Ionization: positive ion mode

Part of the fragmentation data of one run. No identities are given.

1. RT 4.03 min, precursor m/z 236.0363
m/z (Th)	abundance (%)
176.9868	100
152.9946	38
153.9558	36
125.0040	32
194.9941	26
193.0231	23
120.9602	18
137.0024	17
136.9594	16
158.9846	15
196.0165	14
135.9491	13
154.9666	13
180.9773	13
193.1274	13
161.0878	12
176.0888	12
175.0969	11
193.0551	11
145.0735	11
149.9877	11
174.9774	11
189.0981	11
105.9582	10
166.9871	10
168.0015	10
219.0260	10
119.0062	10
132.9934	10
150.9642	10
164.9971	10
193.0338	10
200.9596	10
217.0639	10
125.9792	9
135.9669	9

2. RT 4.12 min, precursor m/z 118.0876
m/z (Th)	abundance (%)
118.0882	100
90.0379	7
90.9466	7
73.1047	2

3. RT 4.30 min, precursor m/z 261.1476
m/z (Th)	abundance (%)
159.9698	100
86.0962	71
193.9863	52
176.9843	52
132.9621	45
194.9964	36
209.0825	28
233.0896	28
153.0914	26
136.9540	25
179.0078	25
163.9781	24
187.9903	24
157.0737	23
231.9831	23
113.0360	23
136.9684	23
191.0016	23
193.0168	23
199.0393	23
203.0374	23
225.0525	23
141.0164	22
148.9565	22
153.9544	22
144.0667	21
162.9642	21
162.9877	21
196.0058	21
151.9872	20
202.9305	20
246.1333	20
104.9646	20
209.1511	20
105.9582	19
132.9987	19

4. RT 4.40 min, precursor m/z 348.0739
m/z (Th)	abundance (%)
136.0624	100
284.9203	37
106.0512	22
231.0282	22
318.8665	21
318.9840	21
180.0949	21
209.1444	21
172.0877	20
182.0374	18
218.0868	18
221.1836	18
243.0711	18
253.8981	18
164.9951	17
346.1386	16
186.9360	16
187.0721	16
239.1206	16
337.0116	16
268.1652	15
274.0278	15
289.9150	15
206.9981	14
234.9913	14
113.0767	14
184.0879	14
225.9030	14
191.9718	13
330.0364	12
332.8987	12
346.1671	12
200.1076	12
245.1112	12
284.9062	10
202.9021	9

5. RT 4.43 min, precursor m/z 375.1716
m/z (Th)	abundance (%)
375.1679	100
183.0888	32
156.0803	30
185.1058	25
250.1174	13
200.1195	11
157.0824	11
91.0547	10
184.1019	9
246.1429	8
186.1100	8
244.1104	7
297.1880	6
331.1758	6
357.1555	6
181.9568	6
162.1289	6
166.1021	6
182.0890	6
185.1195	6
264.0150	6
296.9426	6
358.1518	6
228.9434	5
351.9817	5
132.0823	5
168.0808	5
184.1211	5
189.9938	5
239.1372	5
255.1118	5
276.1479	5
320.8185	5
118.0895	5
270.0838	5
320.1608	5

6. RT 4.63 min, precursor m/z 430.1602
m/z (Th)	abundance (%)
136.0617	100
430.1594	64
175.0864	53
392.1455	29
411.1624	29
344.1142	29
345.1285	22
410.1649	20
226.0261	18
137.0629	18
137.0498	17
238.9834	17
268.1075	16
136.0777	15
92.0490	14
375.1337	13
190.0697	12
259.9514	12
393.1334	11
236.9666	11
124.0433	10
198.0923	10
263.0780	10
328.0038	10
216.0547	9
229.9498	9
270.1115	9
165.0049	9
186.1060	9
240.1064	9
288.0933	9
385.1538	9
120.0137	9
148.0759	9
152.0571	9
221.9834	9

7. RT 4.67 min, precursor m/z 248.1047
m/z (Th)	abundance (%)
248.1052	100
83.0607	55
147.0577	55
98.0596	47
120.0422	34
191.0651	34
203.0775	34
159.0619	32
184.0879	32
129.0544	31
166.9970	31
125.9585	31
187.1140	31
226.9327	30
91.0518	29
135.0581	29
128.0754	28
188.0848	28
104.0460	27
174.1057	27
200.9487	27
201.9874	27
209.0006	27
117.0769	26
129.0698	26
185.0695	26
229.1496	26
121.0793	25
131.0726	25
172.9825	25
189.0033	25
190.9974	25
209.0138	25
218.0235	25
95.0863	24
159.0928	24

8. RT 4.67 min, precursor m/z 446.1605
m/z (Th)	abundance (%)
152.0545	100
389.1436	89
213.1383	29
389.1658	25
153.0543	22
153.0599	20
260.1039	18
403.1999	17
403.1932	11
152.0749	11
199.0884	10
236.9360	10
85.0328	9
110.0611	9
136.0651	9
251.9286	9
391.1677	9
243.9837	8
316.2041	8
374.1032	8
281.0845	8
302.8517	8
160.0713	8
173.0710	8
375.0691	8
314.9531	7
387.2011	7
179.0467	7
197.0724	7
223.8439	7
277.8651	7
278.8586	7
115.0500	7
201.1093	7
251.9796	7
286.1167	7

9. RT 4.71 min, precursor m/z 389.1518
m/z (Th)	abundance (%)
185.0684	100
260.1136	99
260.1018	96
149.0246	90
143.0743	81
329.1646	78
198.0755	76
133.0595	74
123.0870	59
243.1021	56
295.0857	56
300.8516	56
194.0347	54
347.8953	54
130.0615	53
387.1874	53
167.0643	51
191.1201	51
134.9585	49
83.0597	47
164.9853	47
192.0800	47
304.9251	47
306.8582	47
368.8925	47
125.0787	46
158.0903	46
171.0950	46
279.0862	46
297.0771	46
387.2115	46
157.0872	44
180.0764	44
270.1442	44
329.8862	44
354.1650	44

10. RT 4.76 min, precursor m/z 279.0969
m/z (Th)	abundance (%)
176.9821	100
149.0260	99
153.9548	76
135.0596	51
203.0021	49
176.9969	49
205.0168	47
156.0118	44
183.0365	44
84.0441	42
148.9869	34
130.0494	31
158.9706	29
121.0415	28
219.0311	28
158.9754	27
236.0312	26
197.0040	26
219.0562	26
196.0037	25
199.9994	25
162.9695	25
201.0458	24
226.8958	24
108.9578	23
166.9970	23
178.9993	22
210.0249	21
128.0160	19
124.0391	18
130.9778	18
173.0245	18
248.0330	17
132.9943	17
177.0143	17
150.0295	16

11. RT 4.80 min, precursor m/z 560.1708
m/z (Th)	abundance (%)
560.1697	100
156.0099	80
431.1241	49
182.0271	36
542.1502	29
302.0812	19
222.0245	17
432.1208	14
543.1558	12
199.0666	10
285.0532	10
156.0341	10
485.1264	10
269.0557	9
294.0403	9
157.0182	8
199.0509	8
183.0301	7
166.0330	7
386.8681	7
268.0268	6
302.1115	6
145.0680	6
153.0649	6
230.8351	6
233.0733	6
309.9822	6
193.0763	6
432.1381	6
243.0950	6
141.0000	6
180.0230	6
377.9920	6
459.6995	6
164.0154	5
225.0686	5

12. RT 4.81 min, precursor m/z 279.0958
m/z (Th)	abundance (%)
149.0234	100
176.9835	86
156.0115	71
153.9579	37
84.0433	25
236.0323	24
130.0480	23
219.0551	18
148.9917	16
194.9943	16
238.0482	16
177.9850	16
182.0276	16
150.0283	15
220.1049	14
219.0213	14
173.0533	14
154.9654	12
163.9747	11
223.0266	11
219.0807	10
269.0641	10
128.0170	9
170.0838	9
205.0212	8
248.0383	8
128.0614	8
178.9987	8
196.0038	8
132.9963	8
157.0186	8
202.9951	7
164.0175	7
174.0539	7
197.0014	7
207.1104	7

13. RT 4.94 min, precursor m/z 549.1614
m/z (Th)	abundance (%)
385.0853	100
340.0898	57
176.0157	50
166.0842	37
120.0803	26
166.0926	23
341.0904	21
385.1175	21
121.0894	15
205.0058	14
240.0697	14
294.0742	12
385.8451	12
289.0984	11
135.1150	10
221.0197	10
166.0508	10
208.9961	10
222.0359	10
256.0271	10
337.9481	10
176.0381	10
386.1306	10
137.9771	10
249.9788	10
482.9318	10
390.1873	9
165.1170	9
386.0616	9
469.1578	9
132.0471	9
545.0696	9
161.9146	8
194.9912	8
319.0907	8
490.1985	8

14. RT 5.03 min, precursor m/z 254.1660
m/z (Th)	abundance (%)
195.1126	100
196.1181	23
193.0832	18
195.1300	16
194.1255	9
167.1109	9
98.0602	8
125.0706	7
91.0562	7
194.1313	7
168.1215	6
197.1216	6
220.1171	5
192.0722	5
84.0434	4
194.1072	4
213.1409	4
145.1049	4
210.0886	4
95.0848	4
130.0650	4
192.1012	4
219.1121	4
119.1181	4
130.1052	4
152.0703	3
154.0703	3
204.9439	3
236.0179	3
149.1190	3
180.1031	3
211.9432	3
79.0521	3
134.0955	3
139.0870	3
169.1224	3

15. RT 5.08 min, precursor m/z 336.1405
m/z (Th)	abundance (%)
233.0748	100
292.1535	70
292.1396	60
125.0192	13
292.1879	12
186.9465	10
162.0393	10
241.0633	9
173.0751	7
216.0659	7
279.1757	7
171.0910	6
215.0658	6
234.0816	6
272.0926	6
134.0619	6
135.0919	6
185.1404	6
214.9019	6
81.0449	6
174.0653	6
268.1050	6
129.1014	6
214.9446	6
244.0889	6
126.9673	6
156.0834	6
157.0661	6
292.0380	6
126.0359	5
150.0739	5
166.0567	5
213.0813	5
294.1582	5
130.0406	5
84.0476	5

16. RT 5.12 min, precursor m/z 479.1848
m/z (Th)	abundance (%)
417.1827	100
418.1730	31
418.1889	22
185.0591	22
444.0970	19
84.0419	17
327.1560	17
157.0756	15
102.1048	11
166.0586	11
336.8374	11
365.3756	11
418.1054	11
477.5508	11
130.0668	10
359.0853	10
392.1705	10
403.0187	10
129.0388	10
158.0595	10
369.0924	10
173.9946	10
250.1168	10
341.7862	10
443.8347	10
225.9030	9
265.1230	9
461.1021	9
477.2163	9
121.0793	9
180.0723	9
271.1087	9
294.1188	9
415.0933	9
461.1843	9
179.0385	9

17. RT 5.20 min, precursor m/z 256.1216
m/z (Th)	abundance (%)
85.0285	100
256.1184	93
190.0472	48
95.0102	47
208.0577	45
254.1518	43
209.0594	41
84.0819	39
103.0587	39
197.0432	38
209.0676	36
129.0738	36
196.0904	36
197.1283	34
167.0869	34
176.0766	24
220.0104	24
245.9676	24
145.1049	24
160.1003	24
171.0290	23
178.0464	23
116.9643	22
116.0538	22
119.0663	22
139.9821	21
220.0603	21
140.0491	20
165.0954	20
187.0093	20
98.0604	20
145.0754	20
187.0889	20
254.1860	20
130.0493	19
180.0826	19

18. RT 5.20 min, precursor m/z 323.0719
m/z (Th)	abundance (%)
304.1168	100
84.0431	77
210.0121	43
303.6754	35
254.1372	31
289.1622	30
305.1150	30
156.0891	30
85.0469	29
149.0013	29
176.0827	29
303.1688	29
103.0537	28
132.0471	28
179.0549	28
243.0807	28
171.0650	27
281.1898	27
315.0699	27
321.1546	27
92.0067	26
169.0926	26
236.8865	26
239.0117	26
283.1261	26
303.0488	26
256.1570	26
267.9847	26
85.0794	25
125.1386	25
254.1762	25
261.1375	25
303.1501	25
83.0513	24
141.0600	24
146.0580	24

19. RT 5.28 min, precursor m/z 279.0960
m/z (Th)	abundance (%)
279.0941	100
149.0220	63
176.9851	37
153.9548	35
154.9645	30
219.0544	21
219.0581	21
176.9754	15
236.0310	13
203.0000	13
95.0064	12
197.0010	12
178.9963	11
173.0522	10
194.9997	10
148.9907	9
176.9980	9
183.0272	9
158.9750	8
95.0467	8
174.0275	8
243.8941	8
206.9584	7
183.0405	7
220.0625	7
86.0980	7
130.0488	7
168.9783	7
125.9609	7
114.9856	7
135.9419	6
162.9722	6
159.9791	5
203.0221	5
209.0758	5
189.0454	5

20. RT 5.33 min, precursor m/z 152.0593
m/z (Th)	abundance (%)
135.0314	100
80.0241	56
107.0641	54
134.0441	50
111.0817	41
135.8723	24

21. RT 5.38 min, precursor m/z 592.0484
m/z (Th)	abundance (%)
316.0274	100
382.0375	84
416.0435	73
416.0540	67
426.0332	60
187.0184	56
243.0446	52
427.0335	50
370.0470	50
170.0055	40
242.0332	38
243.0883	37
383.0460	36
243.0348	34
250.1192	34
312.0392	34
506.0470	34
169.0648	32
445.0529	31
198.0471	29
292.0506	29
453.0641	28
400.0664	27
468.3855	27
498.5649	27
406.0361	26
244.0602	26
571.5232	26
559.6331	25
490.4392	24
203.0134	24
224.0157	24
355.0955	24
331.0829	23
382.0895	23
340.1891	23

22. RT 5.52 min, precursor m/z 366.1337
m/z (Th)	abundance (%)
130.0505	100
84.0432	82
348.1151	76
187.0901	74
145.0791	56
130.0641	55
191.0872	53
202.0504	53
219.0831	49
159.0918	47
366.1352	47
284.0696	38
103.0562	35
297.9590	35
281.1447	34
181.1025	32
129.0648	31
174.0573	31
202.0809	31
163.0874	30
252.1060	30
205.0535	29
205.9489	29
265.1803	29
287.9686	29
131.0621	28
157.0929	28
176.0726	28
245.0920	28
314.1739	28
110.0691	27
177.0693	27
274.1140	27
186.0392	26
104.0444	25
139.0599	25

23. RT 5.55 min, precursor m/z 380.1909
m/z (Th)	abundance (%)
250.1213	100
362.1753	22
251.1215	16
88.0222	12
134.0282	11
121.0784	10
179.0834	8
149.0724	8
84.0427	6
314.1190	6
149.0817	6
226.8958	5
129.0631	4
329.0887	4
145.0846	4
190.9783	4
161.0353	4
167.0682	4
291.1622	4
281.0897	4
237.0444	3
136.0240	3
187.0951	3
378.1319	3
115.0845	3
282.1069	3
297.1352	3
310.1493	3
92.0713	3
103.0257	3
182.0890	3
133.0799	3
215.8972	3
226.0664	3
258.1208	3
268.1125	3

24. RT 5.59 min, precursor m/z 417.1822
m/z (Th)	abundance (%)
417.1794	100
121.0760	13
130.0476	12
290.1260	11
309.1135	10
372.1544	9
288.1261	9
288.1383	9
144.0851	8
281.1025	8
361.8551	8
84.0419	7
161.0722	7
162.0997	7
176.1173	7
389.1629	7
157.0756	7
231.1049	7
286.9019	7
302.9156	7
343.7248	7
215.1017	6
226.1585	6
330.1671	6
335.0865	6
399.1741	6
86.0565	6
130.0685	6
156.1102	6
171.0970	6
253.0232	6
266.1385	6
339.7431	6
380.6844	6
150.0758	6
195.0938	6

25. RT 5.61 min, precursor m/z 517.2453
m/z (Th)	abundance (%)
250.1188	100
121.0765	35
232.1078	24
251.1205	11
233.0923	9
187.0868	8
233.1122	3
122.0797	2
84.0456	2
186.1024	2

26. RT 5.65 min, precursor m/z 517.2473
m/z (Th)	abundance (%)
250.1187	100
121.0762	41
232.1079	25
251.1220	14
233.0943	6
187.0869	5
122.0791	4
233.1088	3
130.0498	3
186.1008	3
104.0486	2

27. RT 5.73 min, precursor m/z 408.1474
m/z (Th)	abundance (%)
279.0950	100
262.0737	97
200.0701	67
130.0659	50
130.0490	46
261.0927	41
391.1438	39
243.0813	37
176.0691	34
364.1289	34
218.0869	31
187.0816	30
193.0348	28
225.0466	28
261.0793	27
203.0590	26
217.0982	26
201.0915	26
293.0170	25
244.0578	24
227.0526	23
391.1868	23
316.0326	22
261.0753	21
364.1470	21
240.0993	20
382.9218	20
126.0874	19
262.0560	19
302.1354	19
202.0396	18
287.0056	18
175.0361	17
216.0704	17
307.1801	17
391.2010	17

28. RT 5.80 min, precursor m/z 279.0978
m/z (Th)	abundance (%)
149.0250	100
176.9835	63
196.0045	34
219.0580	32
194.9953	29
203.0012	27
162.9692	25
149.0454	24
153.9552	22
201.0487	19
121.0247	18
154.9591	17
116.0669	17
136.9532	17
177.9824	16
197.0400	16
236.0504	16
219.0802	15
163.9754	15
179.0143	15
167.0247	14
194.1341	14
158.9741	13
206.0928	13
173.0517	11
238.0466	11
173.0670	10
277.1213	10
231.1189	9
109.0676	9
202.0156	9
205.0075	9
221.0083	9
242.1460	9
146.0950	9
195.1045	9

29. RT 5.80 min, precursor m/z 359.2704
m/z (Th)	abundance (%)
129.1034	100
197.1316	53
359.2678	34
341.1667	34
226.8952	32
120.0831	24
265.1338	22
208.1030	21
84.0897	20
243.1618	20
341.1045	20
112.0486	19
199.1041	19
84.0826	18
94.0635	18
187.1245	18
192.0354	18
159.0503	18
193.0806	18
322.1223	18
340.1298	18
134.0424	17
162.0509	17
239.9262	17
340.0451	17
121.0725	17
202.0874	17
236.0414	17
259.0538	17
259.1203	17
264.0423	17
309.7047	17
147.0569	16
245.1064	16
307.0808	16
337.1156	16

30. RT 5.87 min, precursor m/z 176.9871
m/z (Th)	abundance (%)
130.0653	100
157.0740	50
125.0064	44
95.0609	32
130.9745	31
130.0755	29
147.9642	28
91.0532	27
150.0589	27
133.0658	26
105.0509	25
108.9078	25
131.0691	24
157.0852	24
166.9990	24
131.0866	23
156.0643	22
105.0713	21
106.9770	21
116.0769	21
119.0513	21
133.1153	21
94.0516	20
168.9711	20
173.9866	20
91.0635	19
157.2004	19
148.0163	18
158.0788	18
119.0747	17
140.0708	11
132.9758	10
163.1597	9

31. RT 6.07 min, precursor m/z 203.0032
m/z (Th)	abundance (%)
146.0605	100
188.0700	45
115.0537	38
144.0811	32
142.0631	26
159.0888	20
143.0795	16
170.0577	15
130.0647	15
118.0662	14
117.0574	14
91.0544	14
117.0801	13
132.0825	13
143.0822	13
89.0381	10
149.9829	10
141.0564	8
144.0414	8
160.0831	7
159.9667	7
103.0521	5
187.0930	5
121.0793	5
140.0473	5
177.9545	5
116.1347	5
132.9563	5
108.9621	4
155.0676	4
151.1109	4
102.0646	4
112.1086	4
131.0708	4
145.1086	4
177.1121	4

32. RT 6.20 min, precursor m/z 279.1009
m/z (Th)	abundance (%)
149.0245	100
176.9851	57
219.0519	46
129.0676	38
232.1108	33
153.9536	28
233.0923	25
179.0006	22
148.9888	19
277.1214	16
195.1099	16
238.0523	16
189.0680	15
173.0513	15
167.0317	14
177.0001	13
136.9554	12
166.0862	12
95.0527	10
150.0607	10
177.1040	10
162.9701	9
232.1303	9
110.0714	9
117.0657	9
85.0244	8
194.9933	8
121.0287	8
150.0908	8
132.0295	8
154.9628	7
145.0311	7
201.0442	7
219.0170	7
106.0259	7
146.0746	7

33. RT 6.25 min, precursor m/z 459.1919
m/z (Th)	abundance (%)
350.1348	100
422.1550	85
374.1300	45
175.0839	29
219.0759	29
201.0646	27
147.0828	25
440.1602	22
170.0813	22
201.0789	21
374.1171	21
203.0832	20
207.1303	20
441.1973	20
192.0439	19
362.1580	19
234.0951	18
208.0611	17
188.0932	17
241.9911	17
275.1033	17
115.0500	16
247.0154	16
270.2826	16
306.1373	16
328.0315	16
407.2369	16
136.0758	16
153.0649	16
452.1847	16
136.0562	15
171.0890	15
172.0636	15
217.1316	15
233.0943	15
244.1965	15

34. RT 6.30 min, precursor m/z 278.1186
m/z (Th)	abundance (%)
149.0252	100
176.9841	54
219.0578	43
176.9927	40
153.9571	33
194.9998	28
202.9988	27
176.9964	26
261.1249	24
173.0523	22
122.0585	21
231.1107	20
177.9862	19
129.0765	18
215.0771	17
189.0656	16
121.0295	16
136.9501	15
177.0742	13
150.0528	12
129.0648	12
149.0536	12
105.0304	11
176.0707	11
220.0572	10
236.0509	10
120.0757	10
156.0517	10
221.0457	10
146.9752	10
152.0627	10
202.0439	10
232.1114	10
234.1280	8
79.0548	8
147.0735	8

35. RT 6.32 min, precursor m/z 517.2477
m/z (Th)	abundance (%)
250.1190	100
121.0762	42
232.1093	22
268.1332	13
251.1136	11
251.1263	10
187.0849	10
250.1567	10
130.0497	9
233.0943	6
84.0462	6
517.2426	6
249.0870	5
250.0871	3
122.0785	3
159.1189	3
234.0980	3
271.0229	3
186.1072	2
269.1337	2
388.2045	2
499.2321	2

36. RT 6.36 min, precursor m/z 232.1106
m/z (Th)	abundance (%)
152.0728	100
170.0814	62
132.1024	38
91.0562	36
232.1087	35
154.0722	24
84.0953	24
111.0494	23
153.0743	23
184.0879	22
117.0935	21
89.0371	21
137.0741	20
149.0667	20
216.0840	20
131.0849	19
136.9504	18
141.0000	18
152.1005	18
201.9264	18
115.0583	18
188.1015	18
218.1546	18
111.0575	17
118.0862	17
89.0255	16
162.9701	16
175.0766	16
190.0740	16
183.1586	16
191.1413	16
174.9956	15
187.0951	15
188.0910	15
212.1081	15
152.9721	15

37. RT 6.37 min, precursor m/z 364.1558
m/z (Th)	abundance (%)
172.0759	100
200.0700	73
217.0978	54
346.1359	50
218.0837	41
159.0659	40
173.0777	36
144.0798	34
158.0742	30
219.0922	23
131.0504	23
121.0768	23
135.0604	23
287.1041	22
302.1357	20
144.0503	16
232.1031	16
84.0416	15
84.0465	15
168.0599	15
329.1106	14
145.0514	13
130.0639	13
287.0808	12
154.0570	12
130.0493	12
201.1962	12
119.0714	11
151.0507	11
161.0878	11
189.0623	11
224.0524	11
123.0581	11
141.0691	11
142.0782	11
246.1260	11

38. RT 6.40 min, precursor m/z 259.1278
m/z (Th)	abundance (%)
121.0770	100
176.9850	89
106.0658	78
84.0472	57
130.0493	45
176.9969	37
159.9748	36
159.9712	34
194.9974	34
138.0786	27
125.9623	27
173.1062	27
232.1067	25
164.9812	24
104.0492	23
107.0684	23
185.9890	22
107.0483	17
207.0818	16
93.0463	16
187.0218	16
86.1076	16
244.0506	15
135.9794	15
90.9481	14
166.0192	14
159.9899	14
179.0036	14
120.0673	13
198.9918	13
212.0457	13
151.0112	13
164.0271	13
187.1098	13
94.0665	13
147.0513	13

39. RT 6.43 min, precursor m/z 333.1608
m/z (Th)	abundance (%)
145.0765	100
169.0750	60
204.1154	39
187.0879	19
145.0909	14
331.1693	14
143.0602	12
144.0685	11
186.1022	11
331.1812	8
170.0781	8
170.0893	8
146.0820	7
188.0711	7
95.0833	7
211.0838	7
109.0628	6
269.1964	6
196.1065	6
152.0873	6
100.0823	5
147.0735	5
168.0947	5
235.0898	5
240.0827	5
295.9410	5
331.2194	5
185.0008	5
197.1068	5
221.0652	5
274.2863	5
105.0682	5
122.0363	5
130.0511	5
142.0654	5
168.0669	5

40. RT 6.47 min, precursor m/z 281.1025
m/z (Th)	abundance (%)
279.0928	100
149.0231	86
279.1097	53
219.0598	28
197.0086	18
153.9592	17
129.0666	14
121.0295	13
197.0126	13
136.9540	12
151.0933	12
118.9783	11
181.0824	11
226.0480	9
178.9987	9
171.0430	9
215.0905	9
136.0597	8
203.0025	8
251.1201	8
140.9800	8
137.0687	8
175.1232	8
217.0143	8
231.0142	8
235.0898	8
187.9567	7
243.0234	7
150.0346	7
185.9870	7
234.0816	7
106.9422	7
130.0493	7
136.0892	7
147.0327	7
160.1119	7
